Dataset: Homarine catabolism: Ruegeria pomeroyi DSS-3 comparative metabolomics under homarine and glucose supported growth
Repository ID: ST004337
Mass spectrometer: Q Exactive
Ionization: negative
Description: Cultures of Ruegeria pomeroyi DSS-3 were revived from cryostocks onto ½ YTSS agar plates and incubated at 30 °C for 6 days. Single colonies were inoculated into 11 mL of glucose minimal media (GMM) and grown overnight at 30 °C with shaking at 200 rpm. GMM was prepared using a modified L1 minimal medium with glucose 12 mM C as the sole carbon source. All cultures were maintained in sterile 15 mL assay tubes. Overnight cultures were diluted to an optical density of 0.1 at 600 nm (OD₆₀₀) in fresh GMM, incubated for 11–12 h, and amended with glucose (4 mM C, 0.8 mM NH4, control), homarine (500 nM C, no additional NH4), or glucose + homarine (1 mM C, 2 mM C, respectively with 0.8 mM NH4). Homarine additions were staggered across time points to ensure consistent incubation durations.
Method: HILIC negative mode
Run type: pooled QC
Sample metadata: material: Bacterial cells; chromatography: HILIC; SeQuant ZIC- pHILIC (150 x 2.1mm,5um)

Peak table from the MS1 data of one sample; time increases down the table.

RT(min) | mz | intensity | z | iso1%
5.70 | 156.9956 | 5.5e4 | - | -
5.70 | 117.0909 | 4.1e4 | - | -
5.70 | 339.2000 | 3.4e4 | - | -
5.71 | 61.0256 | 6.7e4 | - | -
5.71 | 84.0442 | 4.3e4 | - | -
5.75 | 248.0798 | 5.1e4 | - | -
5.75 | 174.9612 | 3.6e4 | - | -
5.76 | 130.0400 | 3.1e5 | - | -
5.76 | 93.0082 | 1.4e5 | - | -
5.76 | 174.0776 | 9.0e4 | - | -
5.76 | 119.0603 | 8.6e4 | - | -
5.76 | 89.0132 | 8.1e4 | - | -
5.76 | 156.0558 | 7.3e4 | - | -
5.76 | 243.0997 | 5.2e4 | - | -
5.76 | 61.0269 | 4.6e4 | - | -
5.76 | 114.9350 | 4.4e4 | - | -
5.76 | 297.1528 | 3.9e4 | - | -
5.76 | 239.1049 | 3.9e4 | - | -
5.76 | 187.0732 | 3.4e4 | - | -
5.78 | 107.0368 | 6.9e4 | - | -
5.78 | 336.8986 | 5.4e4 | - | -
5.78 | 226.9390 | 4.3e4 | - | -
5.79 | 82.0479 | 1.0e5 | - | -
5.81 | 61.0166 | 1.7e5 | - | -
5.82 | 206.0467 | 3.3e4 | - | -
5.84 | 61.0184 | 1.1e5 | - | -
5.84 | 258.9211 | 5.6e4 | - | -
5.86 | 123.0665 | 8.3e4 | - | -
5.87 | 177.0773 | 3.3e5 | - | -
5.87 | 162.0665 | 3.1e5 | - | -
5.87 | 85.9983 | 2.8e5 | - | -
5.87 | 200.0936 | 2.8e5 | - | -
5.87 | 186.0777 | 2.7e5 | - | -
5.87 | 119.0239 | 2.6e5 | - | -
5.87 | 134.0713 | 2.6e5 | - | -
5.87 | 146.0714 | 2.4e5 | - | -
5.87 | 160.0620 | 2.3e5 | - | -
5.87 | 97.0395 | 2.3e5 | - | -
5.87 | 172.0621 | 2.3e5 | - | -
5.87 | 149.0458 | 2.3e5 | - | -
5.87 | 84.0191 | 2.3e5 | - | -
5.87 | 173.0825 | 2.2e5 | - | -
5.87 | 111.0552 | 2.2e5 | - | -
5.87 | 161.0458 | 2.0e5 | - | -
5.87 | 189.0775 | 1.9e5 | - | -
5.87 | 174.0777 | 1.9e5 | - | -
5.87 | 216.0886 | 1.9e5 | - | -
5.87 | 144.0557 | 1.9e5 | - | -
5.87 | 100.9449 | 1.9e5 | - | -
5.87 | 225.0890 | 1.8e5 | - | -
5.87 | 162.0777 | 1.8e5 | - | -
5.87 | 139.0503 | 1.7e5 | - | -
5.87 | 191.0932 | 1.7e5 | - | -
5.87 | 198.0779 | 1.7e5 | - | -
5.87 | 190.0727 | 1.7e5 | - | -
5.87 | 133.0396 | 1.7e5 | - | -
5.87 | 98.0235 | 1.7e5 | - | -
5.87 | 151.0615 | 1.7e5 | - | -
5.87 | 161.0824 | 1.6e5 | - | -
5.87 | 125.0345 | 1.6e5 | - | -
5.87 | 90.0085 | 1.5e5 | - | -
5.87 | 94.0398 | 1.5e5 | - | -
5.87 | 164.0457 | 1.5e5 | - | -
5.87 | 127.0502 | 1.5e5 | - | -
5.87 | 69.0082 | 1.5e5 | - | -
5.87 | 140.0454 | 1.5e5 | - | -
5.87 | 113.0345 | 1.4e5 | - | -
5.87 | 135.0553 | 1.4e5 | - | -
5.87 | 67.0289 | 1.4e5 | - | -
5.87 | 174.0665 | 1.4e5 | - | -
5.87 | 164.0820 | 1.3e5 | - | -
5.87 | 173.0460 | 1.3e5 | - | -
5.87 | 187.0619 | 1.3e5 | - | -
5.87 | 160.0507 | 1.3e5 | - | -
5.87 | 148.0618 | 1.2e5 | - | -
5.87 | 152.0457 | 1.2e5 | - | -
5.87 | 204.0887 | 1.2e5 | - | -
5.87 | 137.0346 | 1.2e5 | - | -
5.87 | 158.0463 | 1.1e5 | - | -
5.87 | 146.0350 | 1.1e5 | - | -
5.87 | 165.0773 | 1.1e5 | - | -
5.87 | 201.0775 | 1.1e5 | - | -
5.87 | 243.0999 | 1.0e5 | - | -
5.87 | 218.1043 | 1.0e5 | - | -
5.87 | 94.0286 | 9.9e4 | - | -
5.87 | 98.0347 | 9.9e4 | - | -
5.87 | 138.0298 | 9.9e4 | - | -
5.87 | 126.0297 | 9.7e4 | - | -
5.87 | 185.0825 | 9.7e4 | - | -
5.87 | 156.9957 | 9.4e4 | - | -
5.87 | 210.0781 | 9.3e4 | - | -
5.87 | 95.0602 | 9.3e4 | - | -
5.87 | 176.0821 | 9.3e4 | - | -
5.87 | 213.0888 | 8.7e4 | - | -
5.87 | 201.0889 | 8.6e4 | - | -
5.87 | 139.0613 | 8.4e4 | - | -
5.87 | 199.0732 | 8.4e4 | - | -
5.87 | 123.0189 | 8.1e4 | - | -
5.87 | 255.0998 | 7.7e4 | - | -
5.87 | 112.0141 | 7.1e4 | - | -
